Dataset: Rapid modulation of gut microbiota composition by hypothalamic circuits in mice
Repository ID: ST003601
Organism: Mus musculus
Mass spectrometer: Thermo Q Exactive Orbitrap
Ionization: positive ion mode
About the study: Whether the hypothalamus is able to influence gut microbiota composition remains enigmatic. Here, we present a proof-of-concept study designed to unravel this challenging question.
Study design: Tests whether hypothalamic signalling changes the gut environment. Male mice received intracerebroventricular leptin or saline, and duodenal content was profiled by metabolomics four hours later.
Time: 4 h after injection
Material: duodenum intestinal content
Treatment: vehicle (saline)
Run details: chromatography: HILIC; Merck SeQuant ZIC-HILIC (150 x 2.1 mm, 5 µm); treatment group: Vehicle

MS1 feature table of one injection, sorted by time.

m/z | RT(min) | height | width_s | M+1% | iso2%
79.990 | 0.10 | 2.9e5 | 12 | - | -
74.096 | 0.37 | 9.9e5 | 42 | - | -
95.064 | 0.37 | 5.1e4 | 46 | - | -
64.016 | 0.48 | 8.8e5 | 33 | - | -
62.060 | 0.48 | 1.6e5 | 51 | - | -
225.959 | 0.48 | 8.0e4 | 38 | - | -
105.042 | 0.53 | 1.0e6 | 26 | - | -
108.068 | 0.53 | 5.6e5 | 23 | - | -
94.053 | 0.53 | 4.3e5 | 29 | 13 | 13
79.990 | 0.53 | 4.2e5 | 32 | - | -
60.081 | 0.53 | 3.1e5 | 23 | - | -
76.039 | 0.53 | 3.0e5 | 13 | - | -
121.974 | 0.53 | 9.4e4 | 36 | - | -
768.553 | 0.53 | 4.9e4 | 26 | - | -
103.095 | 0.53 | 4.0e4 | 39 | - | -
114.071 | 0.59 | 4.7e4 | 39 | - | -
81.042 | 0.70 | 1.1e5 | 46 | - | -
293.247 | 0.86 | 1.0e6 | 10 | - | -
307.227 | 0.86 | 4.1e5 | 10 | - | -
344.279 | 0.86 | 2.4e5 | 10 | - | -
291.232 | 0.86 | 1.6e5 | 10 | - | -
295.227 | 0.91 | 8.3e5 | 10 | - | -
372.311 | 0.91 | 8.1e5 | 10 | - | -
369.351 | 0.91 | 7.2e5 | 17 | - | -
520.508 | 0.91 | 6.7e5 | 10 | 36 | -
228.196 | 0.91 | 5.3e5 | 17 | 14 | -
244.191 | 0.91 | 4.0e5 | 13 | - | -
312.290 | 0.91 | 3.9e5 | 20 | 23 | -
277.216 | 0.91 | 3.8e5 | 17 | - | -
388.305 | 0.91 | 3.5e5 | 13 | - | -
263.237 | 0.91 | 3.5e5 | 14 | - | -
335.258 | 0.91 | 2.4e5 | 13 | - | -
377.321 | 0.91 | 1.5e5 | 23 | - | -
180.138 | 0.97 | 1.1e6 | 17 | - | -
326.305 | 0.97 | 8.9e5 | 20 | - | -
369.263 | 0.97 | 8.5e5 | 20 | - | -
355.284 | 0.97 | 8.0e5 | 17 | - | -
279.232 | 0.97 | 6.0e5 | 10 | - | -
139.112 | 0.97 | 5.7e5 | 10 | - | -
300.290 | 0.97 | 5.7e5 | 23 | - | -
339.253 | 0.97 | 4.4e5 | 14 | - | -
293.211 | 0.97 | 3.8e5 | 17 | - | -
321.242 | 0.97 | 3.6e5 | 14 | - | -
297.242 | 0.97 | 3.6e5 | 14 | - | -
335.222 | 0.97 | 3.0e5 | 10 | - | -
311.222 | 0.97 | 3.0e5 | 17 | - | -
330.264 | 0.97 | 2.9e5 | 10 | - | -
134.118 | 0.97 | 2.8e5 | 17 | - | -
157.122 | 0.97 | 2.5e5 | 14 | - | -
239.164 | 0.97 | 2.5e5 | 17 | - | -
143.107 | 0.97 | 2.4e5 | 14 | - | -
319.226 | 0.97 | 2.3e5 | 17 | - | -
344.243 | 0.97 | 1.9e5 | 14 | - | -
331.191 | 0.97 | 1.8e5 | 17 | - | -
341.268 | 0.97 | 1.8e5 | 14 | - | -
223.169 | 0.97 | 1.8e5 | 14 | - | -
121.101 | 0.97 | 1.5e5 | 14 | - | -
357.264 | 0.97 | 1.4e5 | 10 | - | -
102.055 | 0.97 | 1.4e5 | 13 | - | -
352.248 | 0.97 | 1.1e5 | 17 | - | -
83.049 | 0.97 | 1.0e5 | 17 | - | -
251.185 | 0.97 | 9.5e4 | 23 | - | -
591.317 | 0.97 | 8.5e4 | 20 | - | -
308.222 | 0.97 | 7.0e4 | 24 | - | -
95.085 | 0.97 | 6.6e4 | 20 | - | -
60.045 | 1.03 | 9.8e5 | 14 | - | -
137.046 | 1.03 | 5.1e5 | 14 | - | -
226.144 | 1.03 | 4.3e5 | 10 | - | -
130.050 | 1.03 | 3.6e5 | 20 | - | -
83.081 | 1.03 | 3.5e5 | 14 | - | -
83.064 | 1.03 | 3.1e5 | 17 | - | -
356.253 | 1.03 | 3.0e5 | 14 | - | -
388.254 | 1.03 | 2.9e5 | 53 | - | -
432.281 | 1.03 | 2.6e5 | 17 | - | -
83.040 | 1.03 | 2.5e5 | 72 | - | -
480.278 | 1.03 | 1.6e5 | 14 | - | -
172.133 | 1.03 | 1.3e5 | 37 | - | -
288.253 | 1.03 | 1.1e5 | 10 | - | -
366.227 | 1.03 | 1.0e5 | 20 | - | -
277.154 | 1.03 | 1.0e5 | 40 | - | -
106.065 | 1.03 | 1.0e5 | 17 | - | -
83.051 | 1.03 | 7.9e4 | 20 | - | -
210.149 | 1.08 | 1.1e6 | 17 | - | -
181.133 | 1.08 | 6.1e5 | 10 | - | -
208.133 | 1.08 | 1.6e5 | 24 | - | -
161.074 | 1.08 | 8.5e4 | 13 | - | -
136.112 | 1.14 | 3.9e5 | 10 | - | -
215.139 | 1.14 | 2.5e5 | 17 | - | -
167.118 | 1.14 | 1.2e5 | 17 | - | -
217.118 | 1.20 | 3.5e5 | 17 | - | -
201.123 | 1.20 | 2.6e5 | 17 | - | -
166.123 | 1.20 | 7.1e4 | 20 | - | -
88.039 | 1.25 | 6.9e5 | 26 | - | -
114.091 | 1.25 | 2.9e5 | 23 | - | -
71.060 | 1.25 | 2.4e5 | 10 | - | -
390.285 | 1.25 | 2.0e5 | 13 | - | -
123.085 | 1.25 | 1.8e5 | 20 | - | -
158.118 | 1.25 | 7.8e4 | 43 | - | -
210.112 | 1.31 | 4.7e5 | 13 | - | -
326.217 | 1.31 | 4.1e5 | 13 | - | -
158.096 | 1.31 | 3.7e5 | 13 | - | -
180.102 | 1.31 | 3.0e5 | 13 | - | -
303.172 | 1.31 | 2.7e5 | 13 | - | -
371.243 | 1.31 | 2.6e5 | 13 | - | -
353.232 | 1.31 | 2.6e5 | 13 | - | -
305.186 | 1.31 | 2.6e5 | 23 | - | -
357.263 | 1.31 | 2.4e5 | 13 | - | -
228.159 | 1.31 | 2.1e5 | 26 | - | -
357.276 | 1.31 | 2.0e5 | 13 | - | -
212.164 | 1.31 | 1.5e5 | 10 | - | -
389.254 | 1.31 | 1.4e5 | 29 | - | -
126.091 | 1.31 | 1.4e5 | 36 | - | -
404.264 | 1.31 | 1.4e5 | 26 | - | -
368.243 | 1.31 | 1.2e5 | 26 | - | -
214.144 | 1.31 | 1.0e5 | 27 | - | -
123.100 | 1.31 | 4.6e4 | 17 | - | -
242.138 | 1.36 | 1.1e6 | 13 | - | -
154.050 | 1.36 | 4.5e5 | 20 | - | -
256.154 | 1.36 | 3.9e5 | 19 | - | -
60.081 | 1.36 | 2.7e5 | 197 | - | -
311.196 | 1.36 | 2.2e5 | 13 | - | -
79.990 | 1.36 | 2.0e5 | 23 | - | -
83.057 | 1.36 | 1.9e5 | 23 | - | -
339.253 | 1.36 | 1.8e5 | 16 | - | -
375.274 | 1.36 | 1.7e5 | 16 | - | -
196.133 | 1.36 | 1.4e5 | 23 | - | -
129.102 | 1.36 | 1.1e5 | 26 | - | -
367.211 | 1.36 | 8.8e4 | 23 | - | -
106.052 | 1.36 | 7.3e4 | 20 | - | -
294.227 | 1.36 | 6.3e4 | 170 | - | -
267.172 | 1.36 | 6.1e4 | 20 | - | -
126.066 | 1.36 | 5.4e4 | 20 | - | -
140.107 | 1.42 | 1.6e6 | 13 | - | -
130.159 | 1.42 | 1.6e6 | 114 | - | -
84.081 | 1.42 | 1.3e6 | 120 | - | -
151.096 | 1.42 | 8.4e5 | 16 | - | -
563.265 | 1.42 | 7.8e5 | 20 | - | -
64.016 | 1.42 | 3.4e5 | 16 | - | -
105.042 | 1.42 | 3.4e5 | 16 | - | -
186.112 | 1.42 | 2.3e5 | 16 | - | -
268.154 | 1.42 | 1.5e5 | 16 | - | -
182.081 | 1.42 | 1.1e5 | 19 | - | -
196.097 | 1.42 | 9.7e4 | 33 | - | -
117.074 | 1.42 | 8.1e4 | 124 | - | -
369.351 | 1.42 | 7.0e4 | 26 | - | -
376.189 | 1.47 | 1.7e6 | 16 | - | -
239.149 | 1.47 | 1.4e6 | 16 | - | -
245.149 | 1.47 | 1.3e6 | 13 | - | -
342.238 | 1.47 | 1.2e6 | 20 | - | -
356.254 | 1.47 | 8.0e5 | 16 | - | -
160.097 | 1.47 | 6.3e5 | 20 | - | -
123.050 | 1.47 | 6.3e5 | 23 | - | -
424.305 | 1.47 | 6.1e5 | 20 | - | -
231.134 | 1.47 | 6.1e5 | 13 | - | -
372.249 | 1.47 | 5.6e5 | 20 | - | -
146.081 | 1.47 | 5.2e5 | 13 | - | -
300.201 | 1.47 | 4.6e5 | 13 | - | -
244.154 | 1.47 | 4.5e5 | 13 | - | -
158.081 | 1.47 | 4.4e5 | 10 | - | -
287.196 | 1.47 | 4.0e5 | 23 | - | -
212.128 | 1.47 | 3.1e5 | 13 | - | -
118.065 | 1.47 | 2.7e5 | 26 | - | -
176.038 | 1.47 | 2.4e5 | 13 | - | -
214.107 | 1.47 | 2.2e5 | 16 | - | -
321.173 | 1.47 | 2.2e5 | 16 | - | -
299.139 | 1.47 | 2.1e5 | 23 | - | -
349.202 | 1.47 | 1.4e5 | 16 | - | -
128.071 | 1.47 | 1.3e5 | 112 | - | -
147.044 | 1.47 | 1.0e5 | 23 | - | -
142.086 | 1.47 | 7.9e4 | 52 | - | -
304.175 | 1.47 | 7.5e4 | 23 | - | -
85.067 | 1.47 | 6.6e4 | 49 | - | -
119.061 | 1.52 | 1.3e6 | 13 | - | -
164.082 | 1.52 | 1.3e6 | 20 | - | -
243.170 | 1.52 | 6.9e5 | 10 | - | -
359.192 | 1.52 | 6.7e5 | 10 | - | -
80.049 | 1.52 | 6.4e5 | 13 | - | -
149.074 | 1.52 | 6.3e5 | 10 | - | -
372.293 | 1.52 | 4.8e5 | 10 | - | -
112.076 | 1.52 | 3.9e5 | 13 | - | -
115.050 | 1.52 | 3.4e5 | 13 | - | -
328.223 | 1.52 | 3.0e5 | 20 | - | -
459.227 | 1.52 | 2.6e5 | 13 | - | -
342.202 | 1.52 | 2.1e5 | 19 | - | -
204.123 | 1.52 | 1.8e5 | 16 | - | -
517.302 | 1.52 | 1.0e5 | 23 | - | -
106.052 | 1.52 | 7.4e4 | 16 | - | -
325.212 | 1.58 | 1.0e6 | 13 | - | -
314.207 | 1.58 | 7.5e5 | 13 | - | -
473.242 | 1.58 | 6.9e5 | 10 | - | -
205.107 | 1.58 | 6.6e5 | 19 | - | -
362.174 | 1.58 | 6.5e5 | 13 | - | -
240.144 | 1.58 | 5.8e5 | 23 | - | -
344.227 | 1.58 | 5.6e5 | 13 | - | -
217.118 | 1.58 | 5.1e5 | 20 | - | -
401.238 | 1.58 | 3.4e5 | 20 | - | -
358.233 | 1.58 | 3.1e5 | 23 | - | -
534.328 | 1.58 | 2.8e5 | 49 | - | -
443.286 | 1.58 | 2.1e5 | 13 | - | -
107.060 | 1.58 | 4.3e4 | 101 | - | -
285.075 | 1.63 | 1.7e6 | 16 | 19 | -
534.363 | 1.63 | 1.0e6 | 10 | - | -
170.117 | 1.63 | 9.2e5 | 13 | - | -
246.152 | 1.63 | 6.1e5 | 19 | - | -
388.254 | 1.63 | 5.8e5 | 16 | - | -
302.171 | 1.63 | 5.7e5 | 10 | - | -
152.107 | 1.63 | 5.5e5 | 16 | - | -
385.244 | 1.63 | 5.2e5 | 13 | - | -
229.155 | 1.63 | 1.9e5 | 23 | - | -
445.265 | 1.63 | 1.5e5 | 13 | - | -
413.276 | 1.63 | 1.5e5 | 16 | - | -
239.139 | 1.63 | 1.1e5 | 23 | - | -
189.123 | 1.63 | 5.5e4 | 20 | - | -
357.111 | 1.69 | 1.6e6 | 16 | - | -
139.050 | 1.69 | 1.4e6 | 10 | - | -
404.228 | 1.69 | 1.1e6 | 10 | - | -
323.058 | 1.69 | 1.1e6 | 13 | - | -
193.159 | 1.69 | 5.7e5 | 10 | - | -
389.185 | 1.69 | 3.7e5 | 10 | - | -
230.165 | 1.69 | 2.9e5 | 13 | - | -
164.093 | 1.69 | 2.6e5 | 13 | - | -
198.112 | 1.69 | 2.1e5 | 13 | - | -
135.117 | 1.69 | 1.9e5 | 26 | - | -
202.107 | 1.69 | 1.9e5 | 13 | - | -
373.222 | 1.69 | 1.8e5 | 13 | - | -
318.173 | 1.69 | 1.6e5 | 29 | - | -
131.081 | 1.69 | 1.5e5 | 13 | - | -
400.244 | 1.69 | 1.3e5 | 13 | - | -
455.286 | 1.69 | 9.4e4 | 16 | - | -
227.175 | 1.74 | 1.7e6 | 13 | 12 | -
255.065 | 1.74 | 1.4e6 | 13 | - | -
716.567 | 1.74 | 1.3e6 | 13 | 42 | -
417.216 | 1.74 | 8.5e5 | 10 | - | -
83.058 | 1.74 | 4.9e5 | 59 | - | -
187.108 | 1.74 | 3.7e5 | 20 | - | -
385.208 | 1.74 | 1.8e5 | 10 | - | -
348.158 | 1.74 | 1.7e5 | 26 | - | -
376.153 | 1.80 | 9.7e5 | 13 | - | -
346.197 | 1.80 | 8.5e5 | 13 | - | -
261.144 | 1.80 | 7.0e5 | 13 | - | -
432.280 | 1.80 | 3.9e5 | 13 | - | -
290.117 | 1.80 | 3.2e5 | 13 | - | -
484.363 | 1.80 | 2.5e5 | 26 | 28 | -
187.144 | 1.80 | 2.4e5 | 10 | - | -
434.238 | 1.80 | 6.5e4 | 23 | - | -
203.139 | 1.80 | 4.1e4 | 23 | - | -
154.050 | 1.85 | 8.0e5 | 13 | - | -
245.149 | 1.85 | 7.1e5 | 16 | - | -
178.090 | 1.85 | 6.4e5 | 13 | - | -
243.134 | 1.85 | 1.4e5 | 16 | - | -
102.055 | 1.85 | 1.3e5 | 16 | - | -
265.154 | 1.85 | 8.8e4 | 16 | - | -
127.050 | 1.85 | 5.4e4 | 46 | - | -
291.155 | 1.90 | 1.4e6 | 13 | - | -
330.202 | 1.90 | 1.4e6 | 13 | - | -
373.208 | 1.90 | 1.3e6 | 13 | - | -
114.055 | 1.90 | 8.8e5 | 13 | - | -
190.090 | 1.90 | 7.9e5 | 10 | - | -
481.327 | 1.90 | 7.5e5 | 10 | - | -
533.326 | 1.90 | 6.8e5 | 39 | - | -
277.122 | 1.90 | 6.8e5 | 16 | - | -
290.142 | 1.90 | 6.4e5 | 16 | - | -
308.070 | 1.90 | 5.8e5 | 13 | - | -
176.038 | 1.90 | 5.4e5 | 16 | - | -
184.097 | 1.90 | 5.2e5 | 16 | - | -
199.108 | 1.90 | 5.0e5 | 13 | - | -
456.222 | 1.90 | 4.4e5 | 13 | - | -
251.139 | 1.90 | 4.0e5 | 10 | - | -
316.186 | 1.90 | 3.8e5 | 13 | - | -
375.169 | 1.90 | 3.7e5 | 10 | - | -
127.087 | 1.90 | 3.4e5 | 16 | - | -
295.078 | 1.90 | 3.0e5 | 13 | - | -
247.128 | 1.90 | 3.0e5 | 16 | - | -
185.092 | 1.90 | 2.7e5 | 16 | - | -
390.169 | 1.90 | 2.5e5 | 19 | - | -
227.139 | 1.90 | 2.2e5 | 16 | - | -
130.061 | 1.90 | 2.2e5 | 19 | - | -
358.197 | 1.90 | 2.1e5 | 16 | - | -
371.229 | 1.90 | 1.9e5 | 13 | - | -
154.062 | 1.90 | 1.8e5 | 13 | - | -
230.102 | 1.90 | 1.8e5 | 13 | - | -
161.092 | 1.90 | 1.8e5 | 13 | - | -
500.306 | 1.90 | 1.7e5 | 19 | - | -
401.239 | 1.90 | 1.7e5 | 13 | - | -
413.239 | 1.90 | 1.4e5 | 16 | - | -
214.107 | 1.90 | 1.3e5 | 19 | - | -
229.118 | 1.90 | 1.3e5 | 20 | - | -
470.296 | 1.90 | 1.3e5 | 10 | - | -
516.299 | 1.90 | 1.2e5 | 29 | - | -
241.118 | 1.90 | 1.1e5 | 13 | - | -
301.211 | 1.90 | 9.9e4 | 13 | - | -
165.091 | 1.90 | 9.8e4 | 13 | - | -
433.212 | 1.90 | 9.1e4 | 20 | - | -
225.123 | 1.90 | 8.9e4 | 19 | - | -
149.096 | 1.90 | 8.6e4 | 19 | - | -
140.071 | 1.90 | 8.3e4 | 26 | - | -
122.084 | 1.90 | 8.2e4 | 160 | - | -
235.169 | 1.90 | 7.8e4 | 19 | - | -
204.069 | 1.90 | 7.8e4 | 20 | - | -
459.281 | 1.90 | 7.3e4 | 39 | - | -
484.310 | 1.90 | 7.2e4 | 19 | - | -
162.112 | 1.90 | 6.6e4 | 26 | - | -
473.296 | 1.90 | 6.1e4 | 13 | - | -
67.029 | 1.90 | 5.9e4 | 95 | - | -
208.064 | 1.96 | 8.7e5 | 10 | - | -
300.192 | 1.96 | 6.7e5 | 13 | - | -
286.176 | 1.96 | 6.4e5 | 13 | - | -
259.165 | 1.96 | 4.1e5 | 19 | - | -
88.076 | 1.96 | 3.9e5 | 92 | - | -
314.207 | 1.96 | 3.7e5 | 13 | - | -
213.123 | 1.96 | 2.8e5 | 29 | - | -
177.164 | 1.96 | 2.5e5 | 20 | - | -
195.174 | 1.96 | 2.3e5 | 20 | - | -
444.222 | 1.96 | 2.2e5 | 13 | - | -
476.306 | 1.96 | 2.2e5 | 13 | - | -
255.134 | 1.96 | 2.1e5 | 13 | - | -
96.044 | 1.96 | 1.9e5 | 19 | - | -
501.336 | 1.96 | 1.9e5 | 16 | - | -
328.186 | 1.96 | 1.8e5 | 16 | - | -
155.081 | 1.96 | 1.5e5 | 13 | - | -
141.113 | 1.96 | 1.5e5 | 20 | - | -
415.255 | 1.96 | 1.3e5 | 26 | - | -
399.223 | 1.96 | 1.1e5 | 20 | - | -
242.150 | 1.96 | 9.7e4 | 10 | - | -
128.107 | 1.96 | 9.5e4 | 29 | - | -
106.052 | 1.96 | 6.1e4 | 29 | - | -
131.118 | 1.96 | 4.8e4 | 82 | - | -
227.102 | 1.96 | 4.8e4 | 19 | - | -
510.328 | 1.96 | 4.7e4 | 16 | - | -
326.207 | 1.96 | 4.4e4 | 20 | - | -
93.045 | 1.96 | 4.2e4 | 85 | - | -
429.270 | 2.01 | 1.0e6 | 13 | 23 | -
156.102 | 2.01 | 9.7e5 | 13 | - | -
173.128 | 2.01 | 6.0e5 | 13 | - | -
417.234 | 2.01 | 2.9e5 | 13 | - | -
172.097 | 2.01 | 2.1e5 | 23 | - | -
638.390 | 2.01 | 1.8e5 | 10 | - | -
344.218 | 2.01 | 1.4e5 | 16 | - | -
166.123 | 2.01 | 1.3e5 | 20 | - | -
526.268 | 2.01 | 7.4e4 | 23 | - | -
844.687 | 2.07 | 7.0e5 | 13 | 53 | 22
170.081 | 2.07 | 6.1e5 | 16 | - | -
425.239 | 2.07 | 5.8e5 | 13 | - | -
155.118 | 2.07 | 5.0e5 | 42 | 10 | -
497.358 | 2.07 | 4.9e5 | 13 | - | -
185.128 | 2.07 | 4.9e5 | 13 | - | -
334.143 | 2.07 | 4.6e5 | 10 | - | -
190.107 | 2.07 | 4.3e5 | 23 | - | -
123.085 | 2.07 | 3.1e5 | 20 | - | -
296.160 | 2.07 | 3.0e5 | 16 | - | -
480.331 | 2.07 | 2.4e5 | 13 | - | -
472.222 | 2.07 | 2.3e5 | 16 | 17 | -
293.149 | 2.07 | 2.1e5 | 13 | - | -
148.112 | 2.07 | 1.3e5 | 16 | - | -
224.128 | 2.07 | 1.1e5 | 20 | - | -
168.102 | 2.07 | 8.4e4 | 29 | - | -
340.186 | 2.07 | 7.7e4 | 13 | - | -
444.245 | 2.12 | 7.7e5 | 13 | 18 | -
183.113 | 2.12 | 5.6e5 | 13 | - | -
551.286 | 2.12 | 4.8e5 | 10 | - | -
164.074 | 2.12 | 4.2e5 | 13 | - | -
669.414 | 2.12 | 3.4e5 | 13 | 35 | -
342.202 | 2.12 | 2.9e5 | 16 | - | -
431.250 | 2.12 | 2.7e5 | 13 | - | -
818.671 | 2.12 | 2.1e5 | 13 | 46 | -
790.640 | 2.12 | 1.8e5 | 16 | - | -
320.160 | 2.12 | 1.6e5 | 13 | - | -
141.004 | 2.12 | 1.3e5 | 13 | - | -
261.127 | 2.12 | 1.2e5 | 13 | - | -
118.050 | 2.12 | 1.2e5 | 13 | - | -
167.074 | 2.12 | 1.1e5 | 16 | - | -
159.113 | 2.12 | 1.1e5 | 29 | - | -
385.186 | 2.12 | 1.0e5 | 20 | - | -
387.201 | 2.12 | 9.5e4 | 13 | - | -
182.118 | 2.12 | 8.9e4 | 16 | - | -
441.271 | 2.12 | 6.2e4 | 26 | - | -
832.686 | 2.12 | 5.4e4 | 20 | - | -
159.076 | 2.12 | 5.1e4 | 16 | - | -
152.082 | 2.12 | 4.8e4 | 46 | - | -
408.293 | 2.18 | 7.9e5 | 13 | - | -
884.543 | 2.18 | 3.5e5 | 13 | 52 | -
650.389 | 2.18 | 3.0e5 | 36 | 38 | -
389.185 | 2.18 | 2.5e5 | 16 | - | -
385.244 | 2.18 | 2.3e5 | 23 | - | -
520.333 | 2.18 | 1.5e5 | 13 | - | -
121.101 | 2.18 | 1.2e5 | 13 | - | -
615.317 | 2.18 | 9.2e4 | 29 | - | -
304.157 | 2.18 | 7.1e4 | 30 | - | -
344.181 | 2.18 | 6.0e4 | 20 | - | -
274.139 | 2.23 | 1.5e6 | 13 | - | -
734.577 | 2.23 | 1.2e6 | 13 | 42 | -
526.323 | 2.23 | 2.8e5 | 13 | - | -
597.306 | 2.23 | 1.1e5 | 20 | - | -
456.281 | 2.29 | 9.9e5 | 13 | - | -
141.102 | 2.29 | 9.7e5 | 13 | 8 | -
332.181 | 2.29 | 6.4e5 | 16 | 14 | -
286.176 | 2.29 | 6.0e5 | 13 | - | -
329.153 | 2.29 | 4.1e5 | 13 | 19 | -
320.127 | 2.29 | 3.7e5 | 10 | - | -
226.118 | 2.29 | 2.5e5 | 13 | - | -
